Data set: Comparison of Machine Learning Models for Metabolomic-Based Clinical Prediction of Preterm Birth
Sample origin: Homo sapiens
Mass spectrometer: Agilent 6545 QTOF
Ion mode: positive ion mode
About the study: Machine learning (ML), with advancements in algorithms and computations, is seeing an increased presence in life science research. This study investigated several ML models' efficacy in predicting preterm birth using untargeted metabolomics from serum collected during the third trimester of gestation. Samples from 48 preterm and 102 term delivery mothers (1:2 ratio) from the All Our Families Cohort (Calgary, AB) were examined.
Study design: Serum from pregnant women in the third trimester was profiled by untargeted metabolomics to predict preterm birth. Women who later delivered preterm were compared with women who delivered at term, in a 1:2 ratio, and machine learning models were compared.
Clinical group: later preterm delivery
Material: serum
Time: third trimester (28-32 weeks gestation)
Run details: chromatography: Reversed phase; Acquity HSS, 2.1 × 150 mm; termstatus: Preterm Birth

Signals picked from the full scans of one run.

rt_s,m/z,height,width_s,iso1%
73,179.118,4.2e2,2,-
73,204.086,4.2e2,2,-
73,189.126,4.1e2,2,-
73,126.065,3.8e2,3,-
73,269.159,3.8e2,2,-
73,116.528,3.7e2,3,-
73,157.096,3.7e2,3,-
73,342.040,3.4e2,2,-
73,292.071,3.4e2,3,-
73,256.079,3.0e2,3,-
73,359.044,3.0e2,1,-
73,208.154,1.8e3,3,-
73,152.069,1.6e3,5,-
73,225.123,1.6e3,3,-
73,215.139,1.5e3,3,-
73,311.195,1.4e3,4,-
73,184.057,1.4e3,5,-
73,158.117,1.4e3,3,-
73,128.070,1.4e3,3,-
73,89.070,1.4e3,4,-
73,215.175,1.3e3,3,-
73,123.092,1.3e3,3,-
73,104.053,1.3e3,3,-
73,318.078,1.3e3,4,-
73,124.508,1.3e3,6,-
73,232.117,1.3e3,3,-
73,219.017,1.2e3,5,-
73,110.059,1.1e3,4,-
73,204.124,1.1e3,3,-
73,284.099,1.0e3,3,-
73,287.650,9.6e2,3,46
73,218.105,9.0e2,2,-
73,156.101,8.9e2,3,-
73,100.075,8.9e2,5,-
73,147.076,8.6e2,3,-
73,244.080,8.5e2,6,-
73,114.055,8.4e2,3,-
73,200.127,8.4e2,3,-
73,172.133,8.3e2,3,-
73,149.011,8.3e2,3,-
73,307.185,8.2e2,2,-
73,210.111,8.2e2,4,-
73,337.145,7.8e2,4,-
73,170.080,7.4e2,3,-
73,240.122,7.3e2,3,-
73,252.987,7.0e2,4,-
73,119.036,6.8e2,4,-
73,267.058,6.7e2,3,-
73,206.138,6.6e2,3,-
73,327.190,6.5e2,4,-
73,261.144,6.0e2,2,-
73,240.084,6.0e2,5,-
73,268.959,5.9e2,3,-
73,234.097,5.9e2,3,-
73,224.064,5.6e2,3,-
73,214.003,5.5e2,4,-
73,400.216,5.5e2,2,-
73,268.140,5.4e2,2,-
73,91.018,5.3e2,6,-
73,228.123,5.3e2,3,-
73,212.128,5.1e2,3,-
73,230.109,5.1e2,3,-
73,143.117,5.1e2,3,-
73,328.221,5.1e2,3,-
73,323.193,5.0e2,2,-
73,117.054,5.0e2,5,-
73,308.133,4.9e2,2,-
73,229.974,4.8e2,3,-
73,254.100,4.6e2,4,-
73,194.117,4.6e2,3,-
73,168.101,4.4e2,3,-
73,312.109,4.3e2,2,-
73,176.127,4.2e2,3,-
73,245.064,4.2e2,3,-
73,375.008,4.2e2,1,-
73,306.081,4.1e2,3,-
73,243.135,4.1e2,3,-
73,275.073,4.0e2,4,-
73,245.150,4.0e2,3,-
73,222.132,4.0e2,2,-
73,104.070,3.9e2,2,-
73,235.048,3.9e2,4,-
73,251.174,3.7e2,3,-
73,337.062,3.6e2,1,-
73,185.041,3.6e2,5,-
73,159.114,3.4e2,3,-
73,108.080,3.3e2,2,-
73,56.049,3.2e2,2,-
73,286.090,3.1e2,2,-
73,155.046,2.7e2,2,-
73,235.105,2.7e2,3,-
73,427.191,2.7e2,1,-
74,124.076,1.8e3,4,-
74,224.127,1.5e3,3,-
74,260.112,1.5e3,4,-
74,164.106,1.2e3,3,-
74,186.149,1.1e3,3,-
74,139.075,1.0e3,4,-
74,188.092,1.0e3,3,-
74,196.096,8.6e2,3,-
74,172.096,8.3e2,2,-
74,298.175,8.2e2,2,-
74,269.185,7.9e2,4,-
74,344.132,7.5e2,3,-
74,227.139,6.9e2,3,-
74,226.107,6.7e2,3,-
74,281.185,6.2e2,3,-
74,172.061,5.9e2,6,-
74,258.132,5.8e2,4,-
74,152.107,5.5e2,3,-
74,218.138,5.3e2,4,-
74,98.059,5.2e2,2,-
74,315.190,5.2e2,3,-
74,208.095,5.2e2,5,-
74,267.169,4.8e2,3,-
74,305.083,4.8e2,3,-
74,228.047,4.6e2,6,-
74,343.170,4.6e2,2,-
74,98.096,4.5e2,4,-
74,319.098,4.2e2,3,-
74,226.045,4.1e2,3,-
74,248.112,4.1e2,2,-
74,244.042,4.0e2,2,-
74,246.136,3.8e2,1,-
74,162.076,3.6e2,3,-
74,405.025,3.5e2,2,-
74,224.090,3.5e2,2,-
74,338.178,3.3e2,1,-
74,232.026,3.1e2,2,-
74,305.119,1.8e3,5,-
74,233.099,1.5e3,6,-
74,186.074,1.3e3,6,-
74,212.089,1.2e3,5,-
74,143.032,1.1e3,8,-
74,209.089,1.1e3,6,-
74,273.094,1.0e3,6,-
74,236.999,9.9e2,5,-
74,226.067,8.9e2,7,-
74,130.525,6.1e2,7,-
74,303.144,5.4e2,4,-
74,181.048,4.6e2,7,-
74,379.710,4.4e2,3,-
74,122.097,4.4e2,6,-
74,135.027,3.9e2,3,-
74,201.123,3.6e2,2,-
74,203.138,1.6e3,8,-
74,168.063,1.6e3,6,-
74,201.073,1.5e3,8,-
74,365.140,9.2e2,5,-
74,323.029,6.0e2,4,-
74,260.079,5.5e2,4,-
74,270.093,5.2e2,6,-
74,314.120,4.5e2,4,-
74,277.089,4.2e2,4,-
74,293.111,4.0e2,3,-
74,333.113,3.3e2,3,-
74,263.043,2.9e2,3,-
75,170.012,1.6e3,7,-
75,215.089,1.4e3,7,-
75,185.984,5.6e2,7,-
75,203.089,5.4e2,7,-
75,178.122,4.4e2,6,-
75,141.066,4.2e2,3,-
75,206.983,4.0e2,4,-
75,157.047,1.8e3,10,-
75,167.080,6.6e2,11,-
75,240.999,6.3e2,7,-
75,250.104,5.0e2,4,-
75,162.017,4.9e2,8,-
75,176.065,7.8e2,5,-
75,195.074,5.5e2,6,-
75,303.104,5.0e2,8,-
75,174.081,3.2e2,3,-
76,258.095,5.2e2,1,-
76,353.012,2.8e2,2,-
76,333.045,4.3e2,6,-
76,196.973,2.8e2,7,-
77,85.510,5.2e2,8,-
77,311.069,3.6e2,4,-
77,200.058,3.5e2,9,-
77,176.030,1.1e3,8,-
77,136.006,3.0e2,4,-
78,188.000,7.0e2,14,-
78,249.027,5.4e2,6,-
78,289.020,3.0e2,4,-
79,162.998,4.4e2,4,-
79,156.982,3.0e2,3,-
79,102.013,2.9e2,6,-
79,163.047,1.1e3,5,-
79,213.073,3.6e2,8,-
79,90.091,3.0e2,5,-
80,258.109,3.4e2,3,-
81,69.495,4.0e2,14,-
81,149.019,1.0e3,4,-
81,112.530,5.7e2,18,-
81,189.007,4.3e2,3,-
81,127.073,3.8e2,18,-
82,85.498,4.1e2,13,-
83,152.032,3.1e2,4,-
83,130.966,5.2e2,26,-
83,86.060,4.8e2,6,-
83,131.929,3.7e2,21,-
84,116.013,4.1e2,12,-
84,83.020,2.8e2,3,-
85,261.984,2.8e2,3,-
85,160.957,5.0e2,139,-
85,286.043,4.7e2,25,-
85,241.068,3.7e2,6,-
86,244.994,9.9e2,11,-
86,235.000,5.0e2,9,-
86,162.036,4.2e2,10,-
87,175.060,7.7e2,12,-
87,88.932,1.1e3,52,-
87,178.010,4.0e2,25,-
87,112.956,3.8e2,21,-
87,193.974,6.5e2,9,-
87,67.996,3.1e2,4,-
88,88.509,6.0e2,43,-
88,139.963,5.0e2,68,-
88,213.109,3.2e2,6,-
88,155.082,1.7e3,6,-
88,163.018,3.7e2,20,-
89,109.075,4.6e2,4,-
89,237.035,3.8e2,10,-
89,72.937,1.7e3,82,-
89,124.014,3.5e2,6,-
90,128.070,6.3e2,6,-
90,191.972,5.5e2,21,-
90,167.013,5.2e2,33,-
90,98.962,3.2e2,3,-
91,269.053,9.2e2,19,-
91,87.924,5.1e2,38,-
91,103.023,3.4e2,2,-
91,97.969,1.1e3,55,-
91,184.986,2.9e2,3,-
92,192.979,1.5e3,19,-
92,185.079,4.4e2,10,-
93,150.052,3.6e2,7,-
94,187.057,4.8e2,6,-
94,181.025,3.2e2,4,-
95,353.096,4.9e2,5,-
95,236.051,2.7e2,5,-
96,168.123,2.7e2,6,-
96,149.019,8.7e2,5,-
96,141.050,4.2e2,8,-
96,168.063,8.4e2,7,-
96,198.989,4.1e2,24,-
97,252.038,3.8e2,8,-
97,91.007,3.5e2,5,-
98,151.096,1.4e3,9,-
98,98.025,6.2e2,4,-
98,138.052,3.9e2,4,-
98,213.073,1.6e3,8,-
98,122.964,1.2e3,156,-
98,189.051,3.5e2,6,-
98,129.066,3.3e2,3,-
99,88.075,1.0e3,5,-
99,176.128,3.2e2,3,-
99,118.539,3.3e2,2,-
100,171.063,1.1e3,10,-
100,214.917,3.2e2,5,-
101,133.052,5.7e2,4,-
101,184.058,6.6e2,8,-
101,219.053,6.1e2,5,-
102,189.073,9.4e2,13,-
102,107.541,5.4e2,5,-
102,115.075,5.9e2,6,-
102,131.929,3.1e2,4,-
102,158.087,4.6e2,5,-
102,150.052,3.8e2,6,-
102,67.996,3.7e2,14,-
102,97.065,2.8e2,3,-
103,201.073,6.1e2,7,-
104,166.017,5.0e2,4,-
104,184.028,4.5e2,3,-
104,181.988,4.2e2,7,-
105,124.991,1.8e3,5,-
105,210.988,5.9e2,4,-
105,169.058,1.6e3,4,-
105,223.105,5.5e2,9,-
105,69.034,4.0e2,3,-
105,255.083,3.0e2,3,-
105,259.078,1.7e3,6,-
105,170.079,3.6e2,2,-
105,56.965,2.8e2,4,-
106,97.991,4.9e2,5,-
106,124.015,3.4e2,9,-
106,215.089,3.3e2,6,-
106,173.031,3.2e2,3,-
106,140.951,3.9e2,24,-
106,278.975,2.8e2,5,-
106,190.046,3.3e2,4,-
107,231.084,1.3e3,7,-
107,210.074,4.5e2,4,-
107,178.027,2.7e2,4,-
107,235.034,1.3e3,5,-
107,90.008,8.7e2,40,-
107,168.063,6.3e2,6,-
107,239.077,4.5e2,8,-
108,152.068,1.2e3,9,-
108,69.495,4.4e2,17,-
108,112.956,3.5e2,16,-
108,111.968,3.0e2,3,-
109,253.118,7.2e2,9,-
109,184.094,4.3e2,3,-
109,153.052,4.0e2,3,-
109,98.984,3.2e2,3,-
109,122.097,7.8e2,14,-
109,103.086,6.7e2,5,-
109,125.068,8.5e2,4,-
109,188.000,2.9e2,2,-
110,99.034,3.0e2,8,-
110,198.989,3.0e2,3,-
110,245.099,3.6e2,10,-
110,202.038,2.8e2,2,-
110,144.991,2.7e2,2,-
110,157.047,1.8e3,5,-
110,219.017,4.5e2,2,-
110,107.523,3.9e2,3,-
111,137.998,1.2e3,5,-
111,115.962,3.3e2,45,-
112,212.089,1.1e3,7,-
112,204.123,6.5e2,6,-
112,182.079,4.9e2,7,-
113,184.058,7.8e2,5,-
113,247.071,3.5e2,2,-
113,98.984,3.0e2,3,-
114,172.133,5.8e2,6,-
114,181.058,4.0e2,4,-
114,116.071,3.2e2,4,-
114,151.036,3.5e2,8,-
114,111.968,3.1e2,5,-
114,145.035,8.0e2,113,-
114,140.951,3.1e2,2,-
114,166.038,2.8e2,2,-
115,124.991,8.9e2,5,-
115,185.011,3.9e2,3,-
115,139.033,9.3e2,5,-
115,114.025,3.4e2,3,-
115,113.523,1.5e3,4,-
115,167.002,8.3e2,4,-
115,93.010,6.3e2,3,-
115,211.094,3.7e2,3,-
115,277.059,2.9e2,3,-
116,100.076,7.6e2,12,-
116,231.017,7.2e2,5,-
116,90.091,6.6e2,11,-
116,162.058,3.8e2,5,-
116,289.125,3.5e2,6,-
116,242.011,3.1e2,3,-
116,141.072,1.2e3,11,-
117,189.013,1.2e3,5,-
117,184.094,3.2e2,3,-
117,154.047,1.4e3,5,-
117,201.073,7.2e2,7,-
117,139.006,4.0e2,4,-
118,215.089,4.7e2,25,-
118,91.006,3.1e2,7,-
118,183.063,5.1e2,7,-
118,69.495,4.3e2,38,-
119,153.052,3.0e2,2,-
119,195.063,3.6e2,3,-
119,124.015,2.8e2,4,-
120,87.925,4.0e2,9,-
120,112.956,3.6e2,16,-
120,110.058,7.6e2,4,-
120,140.951,4.4e2,7,-
120,159.065,3.1e2,5,-
121,88.075,1.6e3,5,-
121,130.007,3.5e2,6,-
121,198.988,3.5e2,5,-
121,191.972,3.1e2,3,-
122,162.091,3.1e2,4,-
122,244.994,2.7e2,2,-
123,152.069,5.1e2,9,-
123,173.030,3.9e2,16,-
123,198.074,5.0e2,8,-
124,210.112,2.9e2,3,-
125,187.059,3.6e2,5,-
125,267.133,3.6e2,4,-
126,222.112,4.6e2,6,-
126,227.052,1.4e3,6,-
126,127.073,4.2e2,47,-
126,91.006,3.2e2,4,-
126,156.027,5.4e2,4,-
126,187.094,4.4e2,5,-
126,194.935,3.1e2,6,-
127,275.109,7.1e2,9,-
127,94.504,2.9e2,4,-
127,168.064,1.3e3,6,-
127,259.078,5.0e2,7,-
128,156.064,3.2e2,3,-
128,88.952,2.8e2,2,-
128,110.009,8.0e2,97,-
128,163.034,4.4e2,3,-
128,101.060,4.9e2,4,-
129,191.078,3.9e2,5,-
129,305.084,4.5e2,9,-
130,201.074,3.3e2,4,-
130,140.951,3.2e2,5,-
